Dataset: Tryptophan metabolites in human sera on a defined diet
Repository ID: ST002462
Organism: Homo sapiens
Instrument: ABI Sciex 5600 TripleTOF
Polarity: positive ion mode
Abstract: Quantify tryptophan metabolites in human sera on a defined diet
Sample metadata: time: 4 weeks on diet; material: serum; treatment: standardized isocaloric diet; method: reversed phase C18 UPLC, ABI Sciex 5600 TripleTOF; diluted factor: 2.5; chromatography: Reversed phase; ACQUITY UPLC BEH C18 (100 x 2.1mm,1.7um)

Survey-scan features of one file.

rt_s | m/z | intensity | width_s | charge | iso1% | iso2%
304 | 227.114 | 2.0e3 | 16 | - | - | -
308 | 120.092 | 1.8e3 | 9 | - | - | -
311 | 195.102 | 6.8e3 | 9 | 1 | 20 | 5
324 | 209.101 | 5.2e3 | 9 | - | - | -
324 | 231.148 | 3.0e3 | 14 | - | - | -
324 | 271.147 | 1.8e3 | 11 | - | - | -
324 | 123.091 | 1.8e3 | 7 | - | - | -
324 | 258.048 | 1.7e3 | 14 | - | - | -
324 | 169.103 | 1.7e3 | 9 | - | - | -
324 | 289.197 | 1.5e3 | 11 | - | - | -
327 | 243.198 | 3.6e3 | 7 | - | - | -
327 | 213.057 | 1.9e3 | 9 | 1 | 14 | -
334 | 227.153 | 5.8e3 | 12 | 1 | 24 | -
334 | 152.122 | 4.8e3 | 7 | - | - | -
334 | 142.136 | 4.6e3 | 7 | - | - | -
334 | 153.107 | 4.5e3 | 7 | 1 | 11 | -
334 | 285.165 | 4.2e3 | 9 | - | - | -
334 | 188.148 | 3.4e3 | 7 | - | - | -
334 | 135.094 | 2.6e3 | 7 | - | - | -
334 | 125.108 | 2.3e3 | 7 | - | - | -
334 | 245.166 | 2.0e3 | 16 | - | - | -
336 | 170.135 | 1.8e4 | 7 | - | - | -
336 | 210.133 | 1.1e4 | 7 | - | - | -
343 | 227.154 | 2.5e3 | 7 | - | - | -
352 | 213.056 | 9.5e4 | 9 | 1 | 16 | 9
352 | 235.041 | 2.0e4 | 9 | - | - | -
352 | 132.057 | 1.1e4 | 9 | - | - | -
352 | 311.987 | 5.9e3 | 9 | - | - | -
357 | 120.092 | 1.8e3 | 7 | - | - | -
363 | 172.151 | 1.8e4 | 11 | 1 | 13 | -
363 | 194.136 | 1.5e4 | 9 | 1 | 15 | -
363 | 155.122 | 1.2e4 | 9 | 1 | 16 | -
363 | 109.111 | 6.8e3 | 9 | 1 | 14 | -
363 | 212.150 | 2.2e3 | 9 | - | - | -
366 | 199.166 | 1.6e4 | 11 | - | - | -
368 | 221.151 | 9.2e3 | 7 | - | - | -
370 | 201.134 | 8.3e3 | 9 | - | - | -
370 | 241.133 | 5.2e3 | 11 | 1 | 18 | -
377 | 286.235 | 4.6e3 | 7 | 1 | 30 | -
380 | 201.135 | 2.1e3 | 7 | - | - | -
380 | 233.119 | 1.7e3 | 9 | - | - | -
380 | 188.091 | 1.6e3 | 14 | - | - | -
386 | 197.138 | 1.7e3 | 9 | - | - | -
393 | 241.131 | 7.5e3 | 7 | - | - | -
393 | 201.133 | 3.2e3 | 7 | - | - | -
396 | 303.209 | 7.1e3 | 11 | - | - | -
403 | 239.118 | 4.6e3 | 9 | 1 | 19 | -
405 | 299.180 | 3.4e3 | 7 | - | - | -
405 | 259.183 | 2.8e3 | 7 | - | - | -
405 | 173.098 | 1.5e3 | 12 | - | - | -
412 | 184.153 | 1.4e4 | 7 | - | - | -
435 | 130.077 | 1.7e3 | 7 | - | - | -
435 | 132.057 | 1.5e3 | 7 | - | - | -
442 | 213.056 | 2.3e3 | 7 | - | - | -
442 | 271.185 | 1.9e3 | 14 | - | - | -
444 | 257.214 | 3.5e3 | 7 | - | - | -
444 | 195.120 | 1.5e3 | 7 | - | - | -
446 | 171.119 | 3.5e3 | 12 | - | - | -
446 | 211.117 | 3.2e3 | 9 | - | - | -
446 | 125.108 | 2.4e3 | 12 | - | - | -
449 | 215.151 | 5.8e3 | 16 | 1 | 26 | -
451 | 255.149 | 5.3e3 | 16 | - | - | -
451 | 233.165 | 2.0e3 | 11 | - | - | -
451 | 256.154 | 1.6e3 | 14 | - | - | -
453 | 310.238 | 7.1e3 | 9 | - | - | -
455 | 208.153 | 3.2e3 | 11 | 1 | 19 | -
458 | 186.168 | 5.3e3 | 14 | 1 | 11 | -
458 | 169.139 | 2.8e3 | 11 | 1 | 15 | -
460 | 273.201 | 9.3e3 | 11 | - | - | -
460 | 313.199 | 8.3e3 | 11 | - | - | -
460 | 317.227 | 6.7e3 | 11 | - | - | -
460 | 256.192 | 3.1e3 | 11 | - | - | -
460 | 169.104 | 1.7e3 | 14 | - | - | -
462 | 152.032 | 4.4e3 | 7 | - | - | -
462 | 195.121 | 1.7e3 | 11 | - | - | -
472 | 341.284 | 1.2e4 | 14 | - | - | -
472 | 299.182 | 3.1e3 | 16 | - | - | -
472 | 259.184 | 2.2e3 | 23 | 1 | 13 | -
490 | 198.170 | 4.6e4 | 7 | - | - | -
490 | 238.168 | 2.2e4 | 7 | - | - | -
490 | 216.183 | 9.9e3 | 7 | - | - | -
490 | 153.143 | 1.9e3 | 14 | - | - | -
490 | 312.254 | 1.5e3 | 14 | - | - | -
501 | 139.125 | 3.1e3 | 14 | - | - | -
504 | 224.186 | 4.1e3 | 9 | - | - | -
506 | 333.182 | 3.8e3 | 9 | - | - | -
506 | 325.285 | 2.0e3 | 9 | - | - | -
513 | 341.133 | 2.4e3 | 11 | - | - | -
513 | 299.174 | 1.9e3 | 11 | - | - | -
520 | 229.169 | 7.2e4 | 9 | - | - | -
520 | 269.167 | 5.6e4 | 9 | - | - | -
520 | 230.172 | 3.2e4 | 9 | 1 | 21 | 3
520 | 270.170 | 2.1e4 | 9 | 1 | 19 | -
520 | 247.182 | 1.6e4 | 9 | 1 | 16 | -
520 | 171.119 | 1.5e4 | 14 | 1 | 13 | -
520 | 300.100 | 1.2e4 | 9 | 1 | 22 | -
520 | 125.108 | 7.7e3 | 11 | 1 | 12 | -
520 | 211.156 | 4.5e3 | 16 | - | - | -
520 | 303.109 | 3.9e3 | 11 | - | - | -
520 | 228.448 | 3.2e3 | 14 | - | - | -
520 | 97.109 | 2.6e3 | 14 | - | - | -
520 | 292.246 | 2.6e3 | 21 | - | - | -
520 | 273.200 | 2.1e3 | 14 | - | - | -
520 | 313.199 | 2.0e3 | 14 | 1 | 14 | -
520 | 355.302 | 1.8e3 | 11 | - | - | -
520 | 376.164 | 1.8e3 | 16 | - | - | -
520 | 153.105 | 1.7e3 | 9 | - | - | -
520 | 291.150 | 1.6e3 | 9 | - | - | -
520 | 135.093 | 1.4e3 | 11 | - | - | -
522 | 234.172 | 3.8e3 | 9 | - | - | -
522 | 212.187 | 2.7e3 | 14 | - | - | -
524 | 249.185 | 1.7e4 | 7 | - | - | -
524 | 200.185 | 8.4e3 | 7 | 1 | 16 | -
524 | 210.171 | 6.6e3 | 7 | - | - | -
524 | 183.156 | 1.6e3 | 7 | - | - | -
527 | 185.136 | 1.4e3 | 9 | - | - | -
529 | 229.169 | 8.0e4 | 7 | 1 | 18 | -
529 | 269.167 | 6.7e4 | 7 | 1 | 17 | -
529 | 125.108 | 3.1e3 | 7 | - | - | -
534 | 270.237 | 2.5e3 | 9 | - | - | -
534 | 252.224 | 1.9e3 | 9 | - | - | -
536 | 271.234 | 1.7e3 | 11 | - | - | -
538 | 292.222 | 7.6e3 | 11 | - | - | -
538 | 314.269 | 6.1e3 | 7 | 1 | 29 | -
538 | 172.151 | 1.5e3 | 9 | - | - | -
541 | 96.969 | 2.9e3 | 30 | - | - | -
541 | 158.977 | 2.8e3 | 30 | - | - | -
541 | 112.966 | 1.7e3 | 28 | - | - | -
543 | 200.186 | 1.4e4 | 9 | 1 | 15 | -
543 | 222.171 | 1.4e4 | 9 | 1 | 15 | -
543 | 183.157 | 6.3e3 | 9 | 1 | 8 | -
543 | 165.144 | 1.9e3 | 9 | 1 | 11 | -
557 | 292.224 | 1.5e3 | 11 | 1 | 28 | -
561 | 212.187 | 5.8e4 | 7 | 1 | 19 | -
561 | 252.186 | 2.3e4 | 7 | - | - | -
561 | 230.201 | 1.6e4 | 7 | - | - | -
561 | 194.175 | 6.8e3 | 7 | - | - | -
561 | 295.186 | 3.2e3 | 11 | 1 | 17 | -
566 | 223.118 | 5.7e3 | 9 | - | - | -
566 | 201.134 | 1.7e3 | 14 | - | - | -
575 | 234.172 | 1.5e3 | 9 | - | - | -
575 | 341.235 | 1.5e3 | 11 | - | - | -
580 | 283.185 | 1.6e4 | 7 | 1 | 32 | -
582 | 243.186 | 1.3e4 | 9 | - | - | -
582 | 314.118 | 4.2e3 | 7 | - | - | -
582 | 157.102 | 3.8e3 | 7 | - | - | -
582 | 225.173 | 1.5e3 | 9 | - | - | -
584 | 327.216 | 7.7e3 | 9 | 1 | 25 | -
584 | 287.219 | 6.2e3 | 9 | 1 | 29 | -
584 | 328.287 | 1.8e3 | 12 | - | - | -
589 | 316.286 | 2.9e4 | 7 | - | - | -
589 | 347.272 | 3.5e3 | 7 | - | - | -
589 | 212.043 | 3.2e3 | 9 | - | - | -
589 | 144.152 | 2.6e3 | 7 | - | - | -
589 | 325.288 | 2.2e3 | 7 | 1 | 25 | -
593 | 243.186 | 1.9e4 | 9 | 1 | 19 | -
593 | 327.217 | 1.8e4 | 9 | 1 | 22 | 5
593 | 287.219 | 1.3e4 | 9 | 1 | 21 | -
593 | 283.185 | 1.3e4 | 9 | 1 | 19 | -
593 | 350.295 | 2.4e3 | 16 | - | - | -
598 | 241.217 | 7.0e4 | 7 | - | - | -
598 | 263.203 | 3.7e4 | 7 | - | - | -
598 | 214.203 | 1.3e4 | 9 | 1 | 14 | -
598 | 224.189 | 8.2e3 | 7 | - | - | -
598 | 285.250 | 7.4e3 | 9 | - | - | -
612 | 383.338 | 4.0e3 | 9 | - | - | -
626 | 214.203 | 3.0e4 | 12 | 1 | 17 | 2
626 | 236.189 | 2.5e4 | 12 | 1 | 16 | 2
626 | 277.073 | 2.4e4 | 9 | - | - | -
626 | 197.175 | 8.7e3 | 12 | 1 | 14 | -
626 | 179.162 | 4.0e3 | 12 | 1 | 15 | -
626 | 383.338 | 3.2e3 | 16 | - | - | -
626 | 254.202 | 2.3e3 | 12 | - | - | -
626 | 161.149 | 2.3e3 | 12 | 1 | 14 | -
630 | 226.206 | 3.8e4 | 9 | 1 | 17 | -
630 | 266.204 | 1.6e4 | 7 | - | - | -
630 | 244.219 | 1.2e4 | 9 | - | - | -
630 | 208.193 | 2.1e3 | 9 | - | - | -
635 | 266.054 | 1.7e3 | 9 | - | - | -
642 | 274.307 | 2.5e3 | 7 | - | - | -
642 | 341.235 | 2.3e3 | 11 | - | - | -
642 | 361.291 | 1.5e3 | 16 | 1 | 26 | -
644 | 369.236 | 4.5e3 | 12 | - | - | -
644 | 342.305 | 2.9e3 | 9 | 1 | 27 | -
644 | 172.151 | 1.6e3 | 9 | 1 | 17 | -
649 | 257.203 | 1.5e5 | 14 | - | - | -
649 | 297.201 | 1.4e5 | 7 | - | - | -
649 | 275.217 | 1.1e5 | 7 | 1 | 23 | -
649 | 298.207 | 5.2e4 | 7 | - | - | -
649 | 258.208 | 5.0e4 | 7 | - | - | -
649 | 171.119 | 2.0e4 | 7 | - | - | -
649 | 328.137 | 8.9e3 | 9 | - | - | -
649 | 125.108 | 5.5e3 | 7 | - | - | -
649 | 239.191 | 5.4e3 | 11 | - | - | -
649 | 313.177 | 3.6e3 | 9 | - | - | -
649 | 97.109 | 1.6e3 | 7 | - | - | -
649 | 221.178 | 1.5e3 | 9 | - | - | -
651 | 257.204 | 7.0e4 | 23 | - | - | -
656 | 181.104 | 6.3e3 | 7 | - | - | -
660 | 246.180 | 3.8e3 | 11 | 1 | 17 | -
